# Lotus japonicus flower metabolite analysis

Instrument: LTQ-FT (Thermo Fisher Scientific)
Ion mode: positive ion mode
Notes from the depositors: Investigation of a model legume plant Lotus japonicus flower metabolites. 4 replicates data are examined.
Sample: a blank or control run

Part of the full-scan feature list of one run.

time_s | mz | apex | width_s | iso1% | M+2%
1220 | 392.288 | 1.9e3 | 31 | - | -
1220 | 207.159 | 1.5e3 | 21 | - | -
1220 | 436.334 | 1.0e3 | 31 | - | -
1221 | 239.149 | 1.0e3 | 12 | - | -
1226 | 322.295 | 1.2e3 | 14 | - | -
1234 | 267.236 | 1.4e3 | 14 | - | -
1234 | 328.228 | 1.0e3 | 8 | - | -
1235 | 256.175 | 1.1e3 | 18 | - | -
1242 | 283.174 | 2.0e3 | 16 | - | -
1243 | 322.295 | 1.6e3 | 16 | - | -
1244 | 240.181 | 1.1e3 | 9 | - | -
1245 | 223.441 | 1.3e3 | 9 | - | -
1249 | 267.235 | 1.5e3 | 14 | - | -
1250 | 240.180 | 2.2e3 | 14 | - | -
1250 | 611.184 | 1.2e3 | 6 | - | -
1257 | 207.159 | 1.6e3 | 11 | - | -
1258 | 305.156 | 1.5e3 | 14 | - | -
1259 | 240.180 | 2.1e3 | 10 | - | -
1259 | 224.186 | 1.6e3 | 7 | - | -
1260 | 271.188 | 1.6e3 | 20 | - | -
1260 | 322.295 | 1.4e3 | 17 | - | -
1261 | 392.287 | 1.3e3 | 8 | - | -
1262 | 329.236 | 2.2e3 | 13 | - | -
1263 | 284.178 | 1.1e3 | 8 | - | -
1264 | 328.236 | 1.4e3 | 16 | - | -
1270 | 250.209 | 1.6e3 | 16 | - | -
1271 | 684.202 | 2.0e3 | 80 | - | -
1274 | 301.204 | 2.0e3 | 27 | - | -
1276 | 267.235 | 1.5e3 | 9 | - | -
1277 | 224.186 | 1.7e3 | 16 | - | -
1281 | 1022.000 | 1.9e3 | 12 | - | -
1282 | 207.159 | 1.7e3 | 39 | - | -
1283 | 257.178 | 1.3e3 | 11 | - | -
1289 | 250.209 | 1.3e3 | 10 | - | -
1290 | 267.236 | 1.6e3 | 19 | - | -
1300 | 223.440 | 1.7e3 | 5 | - | -
1306 | 207.158 | 1.4e3 | 12 | - | -
1309 | 391.278 | 1.0e3 | 9 | - | -
1310 | 611.181 | 1.1e3 | 14 | - | -
1312 | 224.185 | 2.3e3 | 21 | - | -
1312 | 271.187 | 2.1e3 | 14 | - | -
1312 | 267.235 | 1.9e3 | 22 | - | -
1312 | 1421.979 | 1.2e3 | 32 | - | -
1316 | 240.180 | 2.1e3 | 26 | - | -
1317 | 250.209 | 2.1e3 | 10 | - | -
1317 | 207.159 | 1.7e3 | 7 | - | -
1318 | 285.210 | 2.4e3 | 16 | - | -
1319 | 322.295 | 1.3e3 | 15 | - | -
1325 | 392.287 | 1.6e3 | 9 | - | -
1325 | 391.278 | 7.4e2 | 20 | - | -
1329 | 271.188 | 1.4e3 | 10 | - | -
1334 | 322.295 | 1.2e3 | 6 | - | -
1335 | 285.210 | 1.9e3 | 24 | - | -
1335 | 300.201 | 1.6e3 | 24 | - | -
1335 | 223.441 | 1.5e3 | 9 | - | -
1342 | 224.185 | 2.2e3 | 7 | - | -
1342 | 267.238 | 1.0e3 | 9 | - | -
1344 | 239.150 | 1.3e3 | 12 | - | -
1344 | 684.202 | 1.1e3 | 15 | - | -
1345 | 250.209 | 1.5e3 | 16 | - | -
1345 | 223.442 | 8.4e2 | 7 | - | -
1345 | 436.334 | 6.1e2 | 18 | - | -
1351 | 322.295 | 1.4e3 | 23 | - | -
1355 | 224.185 | 2.2e3 | 15 | - | -
1355 | 207.159 | 1.9e3 | 32 | - | -
1356 | 611.182 | 1.5e3 | 12 | - | -
1357 | 300.201 | 2.0e3 | 17 | - | -
1357 | 464.373 | 1.2e3 | 8 | - | -
1357 | 391.278 | 7.5e2 | 18 | - | -
1359 | 437.345 | 1.6e3 | 67 | - | -
1359 | 223.439 | 1.1e3 | 14 | - | -
1360 | 271.188 | 2.0e3 | 22 | - | -
1363 | 392.287 | 1.7e3 | 22 | - | -
1365 | 267.235 | 2.0e3 | 13 | - | -
1365 | 1421.975 | 1.1e3 | 7 | - | -
1367 | 250.209 | 1.7e3 | 18 | - | -
1371 | 240.180 | 1.8e3 | 19 | - | -
1374 | 436.334 | 8.1e2 | 21 | - | -
1375 | 261.130 | 1.9e3 | 7 | - | -
1376 | 240.180 | 2.1e3 | 15 | - | -
1379 | 252.216 | 2.2e3 | 8 | - | -
1381 | 207.158 | 1.7e3 | 11 | - | -
1387 | 240.180 | 1.6e3 | 11 | - | -
1388 | 684.203 | 2.0e3 | 16 | - | -
1392 | 271.188 | 2.0e3 | 9 | - | -
1394 | 267.237 | 8.1e2 | 11 | - | -
1395 | 250.209 | 1.5e3 | 27 | - | -
1397 | 224.185 | 2.2e3 | 25 | - | -
1397 | 1421.977 | 1.9e3 | 10 | - | -
1398 | 256.174 | 2.2e3 | 12 | - | -
1398 | 207.159 | 2.0e3 | 10 | - | -
1401 | 464.373 | 7.0e2 | 10 | - | -
1405 | 261.130 | 1.0e3 | 9 | - | -
1406 | 391.278 | 8.1e2 | 13 | - | -
1407 | 612.180 | 1.2e3 | 27 | - | -
1408 | 684.203 | 1.4e3 | 18 | - | -
1409 | 611.184 | 1.4e3 | 6 | - | -
1413 | 392.287 | 1.1e3 | 9 | - | -
1414 | 271.188 | 1.9e3 | 34 | - | -
1415 | 240.180 | 2.0e3 | 26 | - | -
1415 | 223.438 | 1.6e3 | 14 | - | -
1415 | 322.295 | 1.4e3 | 51 | - | -
1416 | 250.209 | 1.6e3 | 19 | - | -
1428 | 252.216 | 2.3e3 | 12 | - | -
1429 | 224.185 | 2.3e3 | 14 | - | -
1430 | 207.159 | 1.7e3 | 9 | - | -
1434 | 224.185 | 1.9e3 | 11 | - | -
1437 | 391.278 | 7.3e2 | 13 | - | -
1439 | 284.178 | 1.6e3 | 27 | - | -
1440 | 207.159 | 1.1e3 | 10 | - | -
1444 | 239.149 | 1.0e3 | 9 | - | -
1450 | 250.208 | 1.8e3 | 11 | - | -
1451 | 207.159 | 1.3e3 | 18 | - | -
1457 | 437.345 | 1.5e3 | 22 | - | -
1459 | 329.232 | 1.1e3 | 10 | - | -
1463 | 684.202 | 1.1e3 | 8 | - | -
1465 | 261.130 | 1.5e3 | 7 | - | -
1466 | 271.188 | 1.7e3 | 36 | - | -
1467 | 207.159 | 2.1e3 | 25 | - | -
1468 | 223.436 | 1.6e3 | 16 | - | -
1469 | 239.148 | 2.3e3 | 21 | - | -
1470 | 267.235 | 2.2e3 | 25 | - | -
1475 | 250.209 | 1.8e3 | 28 | - | -
1478 | 345.226 | 1.2e3 | 12 | - | -
1481 | 223.437 | 1.8e3 | 20 | - | -
1483 | 267.235 | 2.2e3 | 27 | - | -
1484 | 224.185 | 2.3e3 | 17 | - | -
1484 | 256.175 | 2.1e3 | 10 | - | -
1492 | 223.439 | 1.6e3 | 9 | - | -
1498 | 271.188 | 1.7e3 | 15 | - | -
1501 | 305.156 | 1.9e3 | 13 | - | -
1501 | 327.201 | 1.4e3 | 13 | - | -
1502 | 284.203 | 1.5e3 | 66 | - | -
1509 | 271.187 | 1.7e3 | 7 | - | -
1511 | 392.288 | 1.4e3 | 11 | - | -
1512 | 207.159 | 1.0e3 | 15 | - | -
1513 | 327.201 | 1.8e3 | 10 | - | -
1515 | 294.275 | 8.2e2 | 12 | - | -
1518 | 328.229 | 1.6e3 | 35 | - | -
1521 | 684.203 | 2.1e3 | 39 | - | -
1521 | 252.216 | 2.0e3 | 6 | - | -
1521 | 437.345 | 1.5e3 | 34 | - | -
1522 | 322.295 | 1.4e3 | 35 | - | -
1522 | 285.210 | 1.2e3 | 18 | - | -
1523 | 240.180 | 1.8e3 | 18 | - | -
1524 | 250.208 | 2.2e3 | 7 | - | -
1524 | 239.148 | 2.1e3 | 17 | - | -
1527 | 327.201 | 2.4e3 | 13 | - | -
1527 | 223.437 | 1.7e3 | 9 | - | -
1528 | 261.130 | 9.2e2 | 7 | - | -
1530 | 345.231 | 1.3e3 | 6 | - | -
1532 | 239.148 | 2.3e3 | 10 | - | -
1533 | 267.236 | 1.6e3 | 20 | - | -
1540 | 256.176 | 1.5e3 | 18 | - | -
1541 | 437.345 | 1.6e3 | 12 | - | -
1542 | 329.236 | 1.7e3 | 45 | - | -
1546 | 250.209 | 2.1e3 | 12 | - | -
1546 | 207.159 | 2.0e3 | 53 | - | -
1549 | 349.178 | 1.6e3 | 6 | - | -
1555 | 344.234 | 1.1e3 | 7 | - | -
1557 | 1321.987 | 1.8e3 | 8 | - | -
1557 | 345.226 | 1.8e3 | 12 | - | -
1558 | 207.159 | 1.4e3 | 11 | - | -
1561 | 1022.002 | 1.9e3 | 35 | - | -
1563 | 207.159 | 1.7e3 | 8 | - | -
1563 | 252.214 | 1.1e3 | 10 | - | -
1565 | 267.235 | 1.9e3 | 8 | - | -
1567 | 328.204 | 1.8e3 | 16 | - | -
1567 | 328.229 | 1.6e3 | 44 | - | -
1571 | 437.345 | 1.9e3 | 10 | - | -
1572 | 207.158 | 1.8e3 | 6 | - | -
1572 | 436.334 | 1.3e3 | 12 | - | -
1573 | 256.175 | 2.3e3 | 12 | - | -
1576 | 328.236 | 1.1e3 | 19 | - | -
1581 | 267.235 | 2.0e3 | 21 | - | -
1582 | 239.148 | 2.0e3 | 7 | - | -
1582 | 256.175 | 1.7e3 | 7 | - | -
1584 | 271.187 | 2.0e3 | 13 | - | -
1586 | 285.210 | 1.1e3 | 9 | - | -
1587 | 322.295 | 1.4e3 | 7 | - | -
1587 | 305.157 | 1.3e3 | 7 | - | -
1588 | 437.345 | 1.5e3 | 9 | - | -
1590 | 271.188 | 1.9e3 | 9 | - | -
1593 | 240.180 | 2.2e3 | 22 | - | -
1593 | 224.185 | 2.0e3 | 18 | - | -
1593 | 295.263 | 7.1e2 | 16 | - | -
1595 | 305.157 | 1.3e3 | 12 | - | -
1595 | 266.235 | 1.1e3 | 12 | - | -
1598 | 322.295 | 1.6e3 | 18 | - | -
1598 | 207.159 | 1.4e3 | 10 | - | -
1603 | 344.223 | 1.9e3 | 32 | - | -
1603 | 436.335 | 8.7e2 | 8 | - | -
1604 | 250.209 | 2.0e3 | 36 | - | -
1606 | 239.148 | 2.3e3 | 37 | - | -
1608 | 305.157 | 1.1e3 | 12 | - | -
1608 | 224.186 | 9.6e2 | 6 | - | -
1611 | 223.433 | 1.7e3 | 12 | - | -
1613 | 371.222 | 2.2e3 | 12 | - | -
1614 | 207.159 | 2.1e3 | 40 | - | -
1615 | 267.235 | 2.2e3 | 32 | - | -
1615 | 389.251 | 1.3e3 | 7 | - | -
1616 | 271.188 | 2.3e3 | 31 | - | -
1626 | 684.203 | 1.1e3 | 10 | - | -
1627 | 294.268 | 1.5e3 | 8 | - | -
1629 | 1022.002 | 2.0e3 | 23 | - | -
1629 | 437.345 | 1.4e3 | 38 | - | -
1633 | 240.180 | 1.9e3 | 18 | - | -
1633 | 271.187 | 1.9e3 | 11 | - | -
1634 | 328.228 | 1.4e3 | 8 | - | -
1634 | 391.278 | 8.5e2 | 6 | - | -
1636 | 322.295 | 1.3e3 | 33 | - | -
1638 | 267.235 | 1.7e3 | 7 | - | -
1638 | 294.255 | 1.0e3 | 17 | - | -
1643 | 249.210 | 1.0e3 | 10 | - | -
1648 | 1022.001 | 1.5e3 | 8 | - | -
1651 | 392.287 | 1.5e3 | 14 | - | -
1651 | 305.157 | 1.0e3 | 11 | - | -
1653 | 239.148 | 2.3e3 | 12 | - | -
1653 | 223.433 | 1.3e3 | 24 | - | -
1659 | 271.188 | 2.2e3 | 26 | - | -
1661 | 256.175 | 1.5e3 | 16 | - | -
1662 | 207.159 | 2.1e3 | 24 | - | -
1665 | 256.175 | 2.4e3 | 14 | - | -
1671 | 345.231 | 1.4e3 | 14 | - | -
1675 | 267.235 | 2.0e3 | 16 | - | -
1678 | 239.148 | 2.3e3 | 9 | - | -
1678 | 256.175 | 2.1e3 | 8 | - | -
1679 | 327.196 | 8.4e2 | 8 | - | -
1680 | 294.271 | 8.4e2 | 11 | - | -
1683 | 328.229 | 1.2e3 | 18 | - | -
1685 | 239.149 | 1.8e3 | 7 | - | -
1685 | 436.334 | 6.7e2 | 10 | - | -
1689 | 256.175 | 1.6e3 | 8 | - | -
1689 | 305.157 | 1.4e3 | 9 | - | -
1691 | 684.202 | 1.6e3 | 17 | - | -
1692 | 327.201 | 2.2e3 | 14 | - | -
1693 | 464.373 | 7.4e2 | 8 | - | -
1694 | 283.174 | 2.0e3 | 12 | - | -
1700 | 271.187 | 2.3e3 | 21 | - | -
1701 | 250.209 | 1.9e3 | 58 | - | -
1702 | 389.257 | 1.9e3 | 26 | - | -
1704 | 240.180 | 1.9e3 | 13 | - | -
1704 | 223.436 | 1.8e3 | 20 | - | -
1704 | 322.295 | 1.4e3 | 12 | - | -
1706 | 611.182 | 1.6e3 | 10 | - | -
1711 | 256.175 | 1.9e3 | 16 | - | -
1713 | 250.209 | 2.3e3 | 19 | - | -
1713 | 328.228 | 9.1e2 | 12 | - | -
1716 | 267.235 | 1.9e3 | 29 | - | -
1723 | 460.303 | 8.8e2 | 10 | - | -
1724 | 239.150 | 7.3e2 | 11 | - | -
1725 | 437.235 | 2.1e3 | 9 | - | -
1725 | 223.437 | 1.4e3 | 8 | - | -
1727 | 684.202 | 1.8e3 | 12 | - | -
1728 | 256.175 | 1.9e3 | 19 | - | -
1729 | 240.181 | 1.2e3 | 10 | - | -
1734 | 283.175 | 2.3e3 | 21 | - | -
1734 | 322.295 | 1.4e3 | 22 | - | -
1737 | 224.185 | 1.0e3 | 4 | - | -
1740 | 223.438 | 1.2e3 | 6 | - | -
1742 | 224.185 | 2.2e3 | 17 | - | -
1743 | 436.334 | 8.9e2 | 5 | - | -
1745 | 240.180 | 1.7e3 | 14 | - | -
1746 | 249.209 | 9.3e2 | 7 | - | -
1748 | 250.209 | 2.1e3 | 34 | - | -
1749 | 256.175 | 2.3e3 | 10 | - | -
1755 | 460.303 | 1.7e3 | 7 | - | -
1757 | 415.247 | 1.5e3 | 14 | - | -
1757 | 389.257 | 1.2e3 | 11 | - | -
1757 | 300.197 | 1.1e3 | 12 | - | -
1764 | 239.148 | 2.1e3 | 16 | - | -
1764 | 432.285 | 1.7e3 | 20 | - | -
1764 | 344.223 | 1.1e3 | 10 | - | -
1767 | 240.180 | 2.0e3 | 9 | - | -
1767 | 322.295 | 1.4e3 | 19 | - | -
1769 | 684.203 | 1.1e3 | 14 | - | -
1770 | 371.227 | 1.4e3 | 12 | - | -
1771 | 433.284 | 2.0e3 | 10 | - | -
1771 | 223.433 | 1.3e3 | 12 | - | -
1774 | 392.287 | 1.2e3 | 12 | - | -
1777 | 267.236 | 1.8e3 | 18 | - | -
1777 | 388.248 | 1.4e3 | 35 | - | -
1777 | 436.333 | 9.0e2 | 8 | - | -
1780 | 391.278 | 8.1e2 | 14 | - | -
1781 | 1321.985 | 2.0e3 | 35 | - | -
1781 | 344.223 | 9.3e2 | 12 | - | -
1787 | 240.180 | 1.4e3 | 24 | - | -
1787 | 249.209 | 1.1e3 | 12 | - | -
1787 | 328.228 | 9.6e2 | 26 | - | -
1788 | 437.345 | 1.3e3 | 32 | - | -
1788 | 305.157 | 8.0e2 | 7 | - | -
1789 | 267.236 | 1.8e3 | 15 | - | -
1790 | 223.436 | 1.4e3 | 10 | - | -
1791 | 224.185 | 2.2e3 | 14 | - | -
1792 | 684.202 | 1.2e3 | 7 | - | -
1794 | 207.159 | 1.9e3 | 17 | - | -
1794 | 266.243 | 5.4e2 | 9 | - | -
1795 | 271.188 | 2.2e3 | 14 | - | -
1798 | 415.253 | 1.1e3 | 11 | - | -
1798 | 389.257 | 7.3e2 | 7 | - | -
1804 | 271.187 | 2.3e3 | 16 | - | -
1805 | 240.180 | 1.5e3 | 13 | - | -
1807 | 224.185 | 2.2e3 | 21 | - | -
1812 | 250.209 | 1.9e3 | 11 | - | -
1813 | 223.435 | 1.8e3 | 10 | - | -
1813 | 223.433 | 1.3e3 | 20 | - | -
1814 | 224.185 | 2.3e3 | 12 | - | -
1814 | 239.148 | 2.1e3 | 25 | - | -
1815 | 476.297 | 1.1e3 | 11 | - | -
1817 | 271.188 | 2.1e3 | 12 | - | -
1820 | 416.285 | 2.0e3 | 35 | - | -
1821 | 322.295 | 1.3e3 | 61 | - | -
1823 | 240.180 | 2.0e3 | 13 | - | -
1824 | 250.209 | 2.2e3 | 29 | - | -
1824 | 224.185 | 1.8e3 | 11 | - | -
1824 | 328.228 | 8.3e2 | 18 | - | -
1825 | 392.287 | 1.4e3 | 35 | - | -
1826 | 256.175 | 2.2e3 | 25 | - | -
1829 | 239.149 | 9.1e2 | 9 | - | -
1832 | 267.235 | 2.3e3 | 40 | - | -
1833 | 240.180 | 1.7e3 | 23 | - | -
1833 | 413.266 | 8.3e2 | 10 | - | -
1834 | 224.185 | 2.2e3 | 12 | - | -
1834 | 207.158 | 2.0e3 | 16 | - | -
1834 | 416.285 | 1.2e3 | 19 | - | -
1835 | 371.227 | 1.3e3 | 12 | - | -
1836 | 271.187 | 2.3e3 | 16 | - | -
1836 | 437.345 | 1.9e3 | 11 | - | -
1845 | 223.432 | 8.4e2 | 14 | - | -
1846 | 224.185 | 1.5e3 | 9 | - | -
1848 | 256.175 | 2.1e3 | 26 | - | -
1849 | 322.295 | 1.4e3 | 24 | - | -
1850 | 392.287 | 1.7e3 | 12 | - | -
1853 | 437.345 | 1.4e3 | 41 | - | -
1856 | 684.203 | 1.2e3 | 23 | - | -
1857 | 256.175 | 1.6e3 | 16 | - | -
1860 | 371.227 | 9.0e2 | 8 | - | -
1863 | 207.158 | 2.0e3 | 16 | - | -
1863 | 391.278 | 8.8e2 | 12 | - | -
1866 | 283.175 | 2.2e3 | 19 | - | -
1868 | 271.187 | 2.4e3 | 19 | - | -
1868 | 239.148 | 2.1e3 | 18 | - | -
1868 | 294.254 | 6.7e2 | 10 | - | -
1869 | 261.130 | 8.9e2 | 19 | - | -
1871 | 240.180 | 2.0e3 | 43 | - | -
1872 | 292.034 | 1.2e3 | 19 | - | -
1874 | 256.175 | 1.9e3 | 16 | - | -
1874 | 224.186 | 1.1e3 | 15 | - | -
1875 | 250.209 | 2.2e3 | 19 | - | -
1882 | 322.295 | 1.4e3 | 9 | - | -
1886 | 223.433 | 1.6e3 | 9 | - | -
1887 | 224.185 | 2.2e3 | 25 | - | -
1887 | 283.174 | 1.8e3 | 5 | - | -
1890 | 388.247 | 8.5e2 | 9 | - | -
1891 | 207.159 | 1.5e3 | 9 | - | -
1892 | 256.175 | 1.8e3 | 8 | - | -
1894 | 416.284 | 7.9e2 | 8 | - | -
1895 | 267.235 | 2.2e3 | 16 | - | -
1896 | 250.209 | 1.8e3 | 13 | - | -
1898 | 207.159 | 1.4e3 | 13 | - | -
1899 | 283.175 | 2.0e3 | 13 | - | -
1900 | 240.180 | 1.6e3 | 7 | - | -
1901 | 344.223 | 7.7e2 | 9 | - | -
1906 | 271.188 | 2.0e3 | 20 | - | -
1910 | 345.231 | 1.3e3 | 8 | - | -
1912 | 476.306 | 1.9e3 | 38 | - | -
1915 | 250.209 | 2.2e3 | 12 | - | -
1915 | 503.306 | 1.6e3 | 11 | - | -
1916 | 271.188 | 2.2e3 | 12 | - | -
1918 | 437.346 | 1.2e3 | 6 | - | -
1920 | 292.034 | 1.5e3 | 42 | - | -
1922 | 283.175 | 2.3e3 | 23 | - | -
1922 | 239.148 | 2.1e3 | 10 | - | -
1925 | 256.175 | 1.7e3 | 24 | - | -
1929 | 322.295 | 1.4e3 | 17 | - | -
1939 | 256.175 | 2.1e3 | 25 | - | -
1941 | 344.232 | 1.2e3 | 10 | - | -
1943 | 292.034 | 1.5e3 | 28 | - | -
1947 | 416.285 | 1.3e3 | 7 | - | -
1948 | 207.159 | 1.7e3 | 19 | - | -
1948 | 391.278 | 8.1e2 | 8 | - | -
1950 | 267.235 | 2.0e3 | 29 | - | -
1950 | 256.176 | 1.2e3 | 9 | - | -
1952 | 224.185 | 2.3e3 | 6 | - | -
1952 | 377.067 | 1.2e3 | 10 | - | -
1955 | 357.061 | 1.5e3 | 44 | - | -
1958 | 224.185 | 2.2e3 | 8 | - | -
1958 | 207.158 | 1.4e3 | 8 | - | -
1960 | 250.209 | 1.6e3 | 7 | - | -
1963 | 283.175 | 2.1e3 | 39 | - | -
1963 | 416.285 | 1.0e3 | 8 | - | -
1964 | 1022.001 | 2.1e3 | 7 | - | -
1965 | 322.295 | 1.5e3 | 8 | - | -
1967 | 417.056 | 1.7e3 | 25 | - | -
1968 | 328.229 | 6.3e2 | 7 | - | -
1972 | 207.159 | 2.0e3 | 32 | - | -
1972 | 283.174 | 1.7e3 | 14 | - | -
1972 | 476.306 | 1.6e3 | 32 | - | -
1972 | 344.223 | 7.5e2 | 14 | - | -
1974 | 271.187 | 2.3e3 | 18 | - | -
